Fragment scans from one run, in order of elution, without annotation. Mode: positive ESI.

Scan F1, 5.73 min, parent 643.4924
Product m/z:
331.2128,332.2154,333.2303,334.2323,335.2368
rel. int.:
17.2,4.1,100.0,16.2,5.4

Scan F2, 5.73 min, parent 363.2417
Product m/z:
130.9794,131.0601,147.0945,209.0957,327.1872,361.2294,363.2413
rel. int.:
6.0,5.2,6.0,5.5,7.3,5.4,100.0

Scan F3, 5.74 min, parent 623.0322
Product m/z:
289.9308,311.9384,331.9430,351.9510,353.9468,393.9638,413.9702,415.9682,455.9826,457.9812,475.9908,477.9858,478.9811,540.0036,541.0052,558.0147,623.0314
rel. int.:
4.8,4.3,8.7,5.9,4.4,21.6,11.0,9.7,14.7,6.2,16.3,35.6,4.4,84.7,9.4,32.7,100.0

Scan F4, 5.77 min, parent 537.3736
Product m/z:
93.0403,109.0734,124.0564,263.1144,282.2685,307.0997,331.2126,335.2132,351.2455,363.1620,419.2295,476.2876,479.2619,497.2737,534.3453,535.3143,535.3632,537.3726
rel. int.:
3.4,3.6,3.1,3.8,4.1,11.8,6.1,3.4,4.0,15.6,3.8,4.0,4.2,14.5,3.7,7.2,18.6,100.0

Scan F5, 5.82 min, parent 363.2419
Product m/z:
147.0937,209.0956,363.2415
rel. int.:
5.5,10.3,100.0

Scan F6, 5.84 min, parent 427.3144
Product m/z:
105.0422,133.0763,145.0784,151.0886,173.0766,183.0973,185.1119,187.0922,191.0883,199.0944,201.1082,215.1255,255.1604,267.1609,277.2014,393.3068,409.3005,411.3192
rel. int.:
100.0,16.2,22.1,17.2,54.0,20.8,20.0,19.8,42.4,21.1,25.6,33.8,17.7,73.2,35.1,19.3,17.7,26.8

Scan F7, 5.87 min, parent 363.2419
Product m/z:
209.0960,243.0874,324.3452,363.2424
rel. int.:
9.1,3.3,3.2,100.0

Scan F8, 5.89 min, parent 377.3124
Product m/z:
93.0418,95.0574,107.0592,121.0757,142.0540,149.1097,157.0794,158.0832,159.0951,160.0988,171.0961,183.0972,197.1140,211.1298,251.1664,252.1718,253.1802,377.3120
rel. int.:
3.9,4.2,5.9,4.5,4.8,9.1,100.0,11.8,53.7,5.9,9.3,4.3,4.4,3.5,4.2,4.5,5.0,54.2

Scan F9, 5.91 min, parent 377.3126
Product m/z:
95.0560,109.0746,157.0795,158.0808,159.0946,171.0971,195.0991,197.1152,209.1138,211.1319,223.1302,234.1225,235.1327,249.1487,250.1580,251.1613,375.2966,377.3126
rel. int.:
14.4,19.0,100.0,14.6,40.6,22.3,15.3,25.4,31.4,17.4,22.2,17.1,42.8,63.6,46.2,16.5,68.2,48.3

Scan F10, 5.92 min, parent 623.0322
Product m/z:
289.9322,331.9447,351.9501,393.9644,395.9606,411.9755,413.9699,415.9657,455.9838,457.9770,475.9894,477.9860,540.0043,541.0101,558.0153,623.0322
rel. int.:
6.2,8.3,5.8,16.4,3.9,4.5,10.0,11.3,13.4,5.2,17.3,31.9,80.0,10.3,26.1,100.0

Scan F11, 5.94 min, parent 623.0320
Product m/z:
287.9346,289.9322,331.9453,351.9493,353.9501,393.9630,395.9598,413.9713,415.9655,455.9833,457.9803,475.9897,477.9843,540.0037,541.0045,558.0162,623.0316
rel. int.:
3.4,5.9,8.7,5.1,4.0,15.8,3.8,8.7,9.7,13.0,5.8,17.4,28.3,74.0,10.3,25.5,100.0

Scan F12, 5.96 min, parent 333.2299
Product m/z:
67.0214,95.0545,145.0784,177.0689,331.2113,333.2288
rel. int.:
3.7,4.2,3.9,3.7,13.9,100.0

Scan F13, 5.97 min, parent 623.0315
Product m/z:
289.9304,291.9255,331.9440,351.9559,393.9646,413.9707,415.9652,455.9809,457.9751,475.9888,477.9839,478.9835,540.0043,541.0035,558.0146,623.0314
rel. int.:
4.9,4.7,7.0,4.9,18.0,14.5,10.2,16.1,4.9,17.2,30.3,6.0,86.8,8.7,27.4,100.0

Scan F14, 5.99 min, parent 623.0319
Product m/z:
269.9216,289.9310,331.9429,351.9499,352.9317,373.9556,393.9625,413.9714,415.9651,455.9818,457.9824,475.9871,477.9850,540.0032,541.0053,558.0158,559.0216,623.0315
rel. int.:
4.7,5.8,10.4,7.4,4.3,4.5,24.2,12.8,11.8,19.3,4.4,17.6,38.1,91.5,10.5,26.9,4.6,100.0

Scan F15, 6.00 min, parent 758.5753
Product m/z:
184.0539,185.0567,333.2304,575.5018,576.5061,671.5231,672.5289,673.5330,758.5815
rel. int.:
100.0,7.1,3.7,7.7,3.7,10.6,4.5,3.2,12.0

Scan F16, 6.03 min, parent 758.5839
Product m/z:
184.0539,185.0579,333.2313,575.5002,671.5246,672.5250,673.5370,684.5557,685.5557,758.5911
rel. int.:
100.0,8.0,6.6,8.4,39.0,17.7,7.4,7.3,3.1,27.3

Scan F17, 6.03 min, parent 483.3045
Product m/z:
357.2312,358.2347,480.2743,481.2914,483.3041
rel. int.:
27.9,6.6,1.5,2.7,100.0

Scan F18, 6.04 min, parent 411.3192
Product m/z:
145.0782,147.0939,157.0792,159.0958,171.0952,173.1133,185.1123,199.1296,211.1310,213.1447,229.1426,241.1803,249.1478,251.1647,269.1757,283.2296,393.3075,411.3175
rel. int.:
83.4,75.1,100.0,71.1,79.7,51.1,69.4,89.5,77.3,67.3,50.0,63.8,49.6,87.2,70.6,54.2,58.9,56.9

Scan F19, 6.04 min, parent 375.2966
Product m/z:
157.0803,159.0967,183.0947,195.0970,197.1132,207.1004,209.1145,211.1293,223.1339,225.1484,234.1246,235.1331,247.1358,249.1488,250.1566,251.1624,277.1827,375.2954
rel. int.:
12.9,7.1,8.3,11.6,16.1,11.4,13.7,6.4,11.6,14.9,10.3,23.6,6.9,63.4,48.9,16.4,5.5,100.0

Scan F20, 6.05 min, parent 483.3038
Product m/z:
282.2678,357.2311,358.2341,359.2361,439.3134,440.3121,481.2872,483.3038
rel. int.:
0.8,27.6,7.1,1.0,1.6,1.6,1.8,100.0

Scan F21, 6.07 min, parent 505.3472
Product m/z:
184.0504,236.1398,331.2121,349.2288,365.2185,379.2349,391.2437,405.2499,429.2721,430.2756,447.2824,448.2831,465.2936,467.3109,502.3773,503.3314,503.3980,505.3463
rel. int.:
1.1,1.1,1.5,1.7,4.3,1.3,2.8,1.6,7.1,1.5,31.4,5.7,2.7,1.5,4.1,5.2,1.6,100.0

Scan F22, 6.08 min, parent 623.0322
Product m/z:
269.9218,289.9303,329.9475,331.9446,351.9494,393.9615,413.9712,415.9659,455.9819,457.9807,475.9892,477.9831,540.0036,541.0033,558.0153,623.0310
rel. int.:
4.8,4.7,4.7,8.1,6.6,22.1,15.2,12.2,20.8,6.9,18.7,39.7,94.6,10.1,33.8,100.0

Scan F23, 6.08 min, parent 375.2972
Product m/z:
69.0373,157.0827,195.0970,196.1061,208.1092,209.1150,211.1321,221.1160,223.1311,225.1477,234.1222,235.1325,236.1395,249.1503,250.1561,251.1603,252.1691,375.2958
rel. int.:
7.6,22.3,17.2,8.0,7.2,21.8,12.4,7.8,10.0,7.0,13.8,44.7,8.8,53.0,62.3,21.4,10.2,100.0

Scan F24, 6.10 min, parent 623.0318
Product m/z:
289.9319,331.9463,351.9509,393.9630,413.9700,415.9655,455.9829,457.9803,475.9894,477.9858,478.9832,540.0032,541.0030,558.0145,623.0317
rel. int.:
4.6,11.1,6.1,14.4,8.8,13.5,17.0,4.9,16.6,28.8,4.0,81.7,10.5,22.9,100.0

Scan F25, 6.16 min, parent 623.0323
Product m/z:
289.9319,290.9191,331.9448,351.9506,391.9666,393.9623,395.9608,413.9705,415.9661,455.9821,457.9779,475.9919,477.9863,540.0044,541.0033,558.0157,623.0320
rel. int.:
4.9,4.1,10.2,6.7,4.5,20.1,4.6,10.8,10.0,13.2,4.6,13.4,33.9,85.1,9.6,22.8,100.0

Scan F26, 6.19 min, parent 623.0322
Product m/z:
289.9298,331.9454,351.9526,393.9631,413.9721,415.9668,455.9823,457.9799,475.9884,477.9853,540.0046,541.0058,558.0145,623.0314
rel. int.:
4.3,7.9,4.7,16.4,8.1,9.3,13.6,5.1,14.2,27.1,82.2,6.9,24.0,100.0

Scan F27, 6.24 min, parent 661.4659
Product m/z:
175.0868,209.0970,247.1157,248.1205,261.1326,262.1350,265.1283,266.1288,295.1371,317.1947,319.2105,349.2278,365.2222,505.3477,507.3529,561.3726,659.4535,661.4647
rel. int.:
9.1,23.5,100.0,28.6,29.4,9.3,47.3,11.1,16.8,11.8,10.9,9.4,25.9,14.0,11.2,28.0,35.8,40.6

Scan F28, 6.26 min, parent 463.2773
Product m/z:
355.2155,356.2187,357.2208,460.3401,461.3459,463.2772
rel. int.:
35.0,9.5,1.5,2.0,1.2,100.0

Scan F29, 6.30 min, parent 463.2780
Product m/z:
109.0750,134.9829,178.0749,236.1311,355.2143,357.2325,390.2412,406.3202,447.2692,460.3446,461.2618,461.3168
rel. int.:
16.9,24.9,15.6,24.5,22.9,100.0,18.3,16.3,16.7,35.6,22.9,26.3

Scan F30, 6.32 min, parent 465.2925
Product m/z:
131.0218,357.2309,358.2356,359.2378,375.2391,463.2983,465.2925
rel. int.:
1.6,18.3,5.6,0.7,0.7,0.7,100.0

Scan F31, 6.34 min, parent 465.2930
Product m/z:
131.0222,357.2312,358.2353,359.2382,465.2928
rel. int.:
1.7,18.9,4.5,0.7,100.0

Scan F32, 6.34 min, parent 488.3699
Product m/z:
69.0394,125.1074,133.0786,317.2365,318.2400,319.2411,485.3239,486.3194,488.3731
rel. int.:
3.7,5.4,8.8,100.0,25.0,3.5,4.4,3.0,3.3

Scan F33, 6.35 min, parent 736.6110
Product m/z:
144.0795,162.0890,184.0538,236.1342,456.3660,461.2015,465.2921,474.3760,475.3758,476.3829,480.3676,498.3757,499.3762,500.3946,575.4958,599.5059,600.5079,736.6097
rel. int.:
2.4,1.8,1.7,11.2,6.9,2.4,6.0,45.2,15.4,3.2,4.6,11.6,4.1,3.0,3.7,5.6,2.1,100.0

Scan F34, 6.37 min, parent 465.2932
Product m/z:
118.0634,131.0214,146.0969,225.0249,357.2316,358.2359,359.2368,375.2477,376.2504,463.2793,465.2930
rel. int.:
1.0,1.9,1.0,1.5,29.4,10.4,1.0,1.1,0.9,2.5,100.0

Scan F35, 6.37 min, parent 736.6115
Product m/z:
144.0798,184.0537,236.1340,381.2878,456.3616,461.1989,474.3751,475.3796,476.3766,480.3610,481.3676,498.3747,499.3792,500.3886,501.3899,599.5013,734.5844,736.6108
rel. int.:
2.5,3.0,12.6,3.3,6.5,3.2,48.3,16.1,4.1,3.7,2.0,16.8,3.6,5.3,2.4,6.5,2.0,100.0

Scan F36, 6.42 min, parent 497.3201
Product m/z:
135.0933,137.1076,154.9885,163.0482,184.0505,236.1351,337.2682,355.2165,356.2192,357.2315,358.2354,423.2873,465.2966,495.3047,497.3196
rel. int.:
0.8,1.0,1.6,0.8,0.8,4.6,1.1,11.9,1.3,20.6,6.6,0.8,1.7,25.5,100.0

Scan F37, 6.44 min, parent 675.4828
Product m/z:
154.9881,161.1114,232.1889,263.2257,301.2589,313.2601,314.2689,329.2861,337.2682,347.2119,349.2224,367.2355,575.5035,576.5057,577.5148,672.4937,673.4673,675.4830
rel. int.:
3.0,3.1,4.1,2.7,3.3,4.4,4.5,8.9,3.7,4.3,7.9,3.6,16.3,9.6,4.5,3.4,24.3,100.0

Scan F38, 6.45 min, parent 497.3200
Product m/z:
98.9585,109.0748,154.9920,163.0534,190.0263,236.1349,245.2110,307.2250,337.2621,355.2166,357.2313,358.2328,465.2961,495.2262,495.3028,495.3738,497.3200
rel. int.:
1.0,0.9,2.0,1.0,1.0,8.6,1.2,1.0,3.2,2.1,29.3,6.5,1.1,1.9,1.7,1.1,100.0

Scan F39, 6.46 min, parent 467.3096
Product m/z:
95.0577,109.0751,132.9655,134.9780,236.1352,359.2475,360.2476,465.2957,467.3086
rel. int.:
1.2,0.9,1.1,1.0,1.1,16.3,4.4,4.4,100.0

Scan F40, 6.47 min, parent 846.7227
Product m/z:
184.0519,236.1330,437.1875,480.3615,497.3232,498.3227,498.3741,499.3812,575.5049,584.4871,585.4915,586.5009,597.4789,721.4880,756.6078,780.5613,843.6936,846.7227
rel. int.:
15.1,4.0,2.5,3.9,2.8,3.5,11.7,2.9,1.7,16.7,6.9,5.8,1.5,2.9,1.5,2.7,1.5,100.0

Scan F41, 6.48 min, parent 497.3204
Product m/z:
154.9896,163.0519,236.1308,337.2633,357.2303,358.2361,359.2362,465.2954,466.2939,480.3721,494.3909,495.3005,495.3837,497.3199
rel. int.:
0.7,0.9,2.5,0.9,13.8,3.5,0.6,1.8,0.7,0.6,0.6,0.6,0.6,100.0

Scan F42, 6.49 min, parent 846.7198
Product m/z:
184.0537,236.1337,237.1390,437.1859,480.3632,481.3577,498.3761,499.3793,500.3812,566.4661,567.4631,584.4866,585.4874,586.4980,687.6361,756.6258,844.7144,846.7221
rel. int.:
14.4,5.6,2.6,1.9,2.3,2.2,12.2,2.4,2.1,1.7,1.7,24.2,7.6,3.8,1.8,1.9,2.2,100.0

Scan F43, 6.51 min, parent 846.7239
Product m/z:
144.0779,184.0554,185.0564,236.1331,365.0854,433.3036,437.1849,480.3645,498.3764,499.3798,500.3922,566.4807,584.4866,585.4928,586.5003,721.4804,843.6846,846.7255
rel. int.:
2.2,7.8,3.5,6.4,1.9,2.2,6.5,2.6,12.4,4.7,2.0,4.1,21.7,5.5,4.3,2.0,2.4,100.0

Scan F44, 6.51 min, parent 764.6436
Product m/z:
184.0553,236.1344,330.2365,480.3642,482.3817,484.3941,498.3757,499.3821,500.3880,502.4081,575.5016,576.5062,577.5108,578.5119,674.5422,761.6109,762.6263,764.6420
rel. int.:
12.6,15.4,5.1,6.1,6.5,5.1,25.1,4.9,22.6,29.0,11.0,26.0,10.8,5.2,9.9,9.6,63.9,100.0

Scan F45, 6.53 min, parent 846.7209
Product m/z:
184.0539,236.1306,433.1470,433.3042,434.3092,437.1870,438.1916,480.3640,498.3770,499.3777,566.4739,567.4815,584.4882,585.4958,586.5056,587.5123,780.5553,846.7230
rel. int.:
12.8,4.1,1.6,3.7,3.5,6.8,2.6,3.7,11.5,2.7,3.6,2.4,20.0,4.6,3.1,2.4,2.1,100.0

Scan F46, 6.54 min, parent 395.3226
Product m/z:
69.0377,155.0635,157.0799,197.1142,209.1145,211.1311,223.1315,225.1460,235.1317,236.1301,237.1512,249.1485,250.1563,251.1617,252.1697,375.2971,376.2996,377.3081
rel. int.:
12.1,9.9,16.3,22.3,10.3,20.1,11.1,14.5,32.1,9.7,11.2,46.2,45.0,29.1,11.1,100.0,25.1,10.0

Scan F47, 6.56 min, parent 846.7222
Product m/z:
144.0805,184.0526,236.1330,237.1307,337.2644,437.1911,438.1914,480.3633,481.3671,498.3740,499.3828,566.4739,567.4894,584.4863,585.4888,586.5054,843.6810,846.7219
rel. int.:
2.8,8.2,5.2,1.9,1.4,6.2,1.6,3.1,1.6,12.7,3.0,3.0,1.3,22.2,10.5,3.8,1.3,100.0

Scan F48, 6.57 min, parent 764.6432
Product m/z:
184.0536,236.1317,330.2322,334.2289,482.3814,498.3772,499.3778,500.3889,501.3933,502.4064,503.4109,575.5048,576.5081,577.5151,674.5372,761.6133,762.6273,764.6428
rel. int.:
7.5,10.9,10.2,4.7,6.9,17.5,10.5,19.2,5.3,26.5,9.2,7.9,25.7,17.2,9.5,12.4,45.7,100.0

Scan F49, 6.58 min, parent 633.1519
Product m/z:
176.0458,223.0452,225.0373,283.0373,285.0000,299.0525,300.0474,301.0431,355.0605,356.0720,357.0583,358.0599,361.0128,362.0018,501.2004,630.5076,631.4508,633.1495
rel. int.:
1.4,1.7,2.2,1.8,1.3,1.3,1.6,1.2,2.9,1.6,4.1,1.7,2.3,1.4,2.0,1.6,1.2,100.0

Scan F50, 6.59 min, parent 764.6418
Product m/z:
163.9858,184.0536,236.1357,330.2298,334.2249,480.3640,498.3777,500.3904,501.3962,502.4053,503.4081,575.4957,576.5073,577.5103,674.5392,761.6087,762.6280,764.6413
rel. int.:
4.8,8.8,10.3,9.8,5.5,6.4,10.2,20.6,10.7,24.9,7.6,5.0,20.5,7.8,9.4,8.1,46.1,100.0

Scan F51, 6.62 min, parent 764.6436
Product m/z:
184.0535,236.1345,330.2339,498.3774,499.3802,500.3927,501.3941,502.4093,503.4101,575.4985,576.5057,577.5114,673.5367,674.5438,675.5500,761.6137,762.6254,764.6422
rel. int.:
7.0,11.0,13.3,15.1,7.1,17.5,7.3,28.6,6.7,6.0,16.7,8.7,4.7,13.3,4.9,9.8,40.1,100.0

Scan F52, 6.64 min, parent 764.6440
Product m/z:
184.0526,236.1348,330.2308,480.3670,484.3925,498.3734,499.3769,500.3911,501.3945,502.4061,503.4107,575.5062,576.5053,577.5153,674.5432,761.6127,762.6250,764.6434
rel. int.:
6.4,12.3,5.6,4.7,4.7,15.1,5.9,16.5,4.9,19.0,9.7,5.6,13.7,9.3,12.7,15.0,37.1,100.0

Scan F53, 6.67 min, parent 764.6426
Product m/z:
184.0519,236.1343,330.2319,437.1779,484.3981,498.3753,499.3826,500.3902,501.3947,502.4055,503.4103,575.5042,576.5054,577.5125,674.5406,761.6125,762.6254,764.6411
rel. int.:
7.2,16.9,8.0,4.1,3.8,14.2,5.5,16.4,7.5,30.0,8.8,6.5,17.5,8.5,8.7,8.4,37.7,100.0

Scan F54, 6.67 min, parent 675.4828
Product m/z:
209.0955,261.1327,262.1336,265.1271,266.1285,275.1494,329.2853,331.2137,333.2288,337.2623,365.2196,489.3570,519.3572,575.5025,576.3972,576.5013,673.4670,675.4918
rel. int.:
15.1,100.0,14.3,23.9,5.6,5.9,6.5,5.8,16.0,4.9,9.6,6.2,15.6,25.8,4.3,7.7,6.7,11.2

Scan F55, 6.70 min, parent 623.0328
Product m/z:
289.9305,331.9444,351.9504,353.9474,393.9648,413.9716,415.9651,455.9839,457.9765,475.9921,477.9854,540.0042,541.0035,558.0151,620.4156,623.0314
rel. int.:
5.7,11.4,6.8,4.5,14.1,10.4,9.0,13.3,4.0,14.8,27.6,79.6,10.1,27.5,7.4,100.0

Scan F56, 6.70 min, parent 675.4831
Product m/z:
209.0969,219.1174,233.1379,248.1220,261.1324,262.1354,265.1248,331.2134,333.2288,365.2235,519.3647,520.3644,575.3884,575.5052,576.3926,576.5039,673.4589,675.4902
rel. int.:
4.8,4.4,6.0,5.3,100.0,22.2,16.9,4.4,10.1,13.0,14.8,4.6,10.7,15.9,5.1,7.7,6.8,10.6

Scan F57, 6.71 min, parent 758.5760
Product m/z:
184.0540,185.0581,575.5001,576.5048,599.5034,600.5063,671.5223,673.5400,758.5830
rel. int.:
100.0,7.5,11.0,4.5,17.2,5.8,7.0,4.5,10.8

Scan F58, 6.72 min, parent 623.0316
Product m/z:
289.9326,331.9413,333.9440,351.9519,393.9627,413.9695,415.9650,455.9838,457.9773,475.9890,477.9861,540.0042,541.0042,558.0153,623.0314
rel. int.:
3.6,8.8,4.0,6.9,14.9,8.4,7.8,13.7,4.7,15.8,32.1,75.7,8.5,26.1,100.0

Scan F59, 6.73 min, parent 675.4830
Product m/z:
209.0992,233.1310,261.1324,262.1340,265.1272,295.1394,296.1442,301.2493,329.2880,333.2320,574.4938,575.3932,575.5017,576.3963,576.5115,672.4590,673.4851,675.4843
rel. int.:
9.1,6.1,100.0,23.7,12.0,29.0,5.3,6.8,6.9,7.7,7.0,17.6,32.2,8.6,13.5,6.6,10.3,19.4

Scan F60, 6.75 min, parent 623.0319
Product m/z:
289.9283,331.9421,351.9508,393.9606,413.9711,415.9650,455.9826,457.9801,475.9902,477.9858,478.9824,540.0031,541.0054,558.0129,623.0312
rel. int.:
5.0,6.7,6.4,17.0,12.3,10.7,19.8,5.8,14.8,27.5,4.1,84.3,11.2,28.3,100.0

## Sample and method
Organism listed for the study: Several mushrooms species
Instrument: impact HD
Study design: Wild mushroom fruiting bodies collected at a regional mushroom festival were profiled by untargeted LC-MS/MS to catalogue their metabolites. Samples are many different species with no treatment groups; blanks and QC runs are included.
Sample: material: mushroom fruiting body tissue; extract: methanol; setting: wild collected, mushroom festival, rural
Title: Mount Pisgah Mushrooms 2019 Samples
Repository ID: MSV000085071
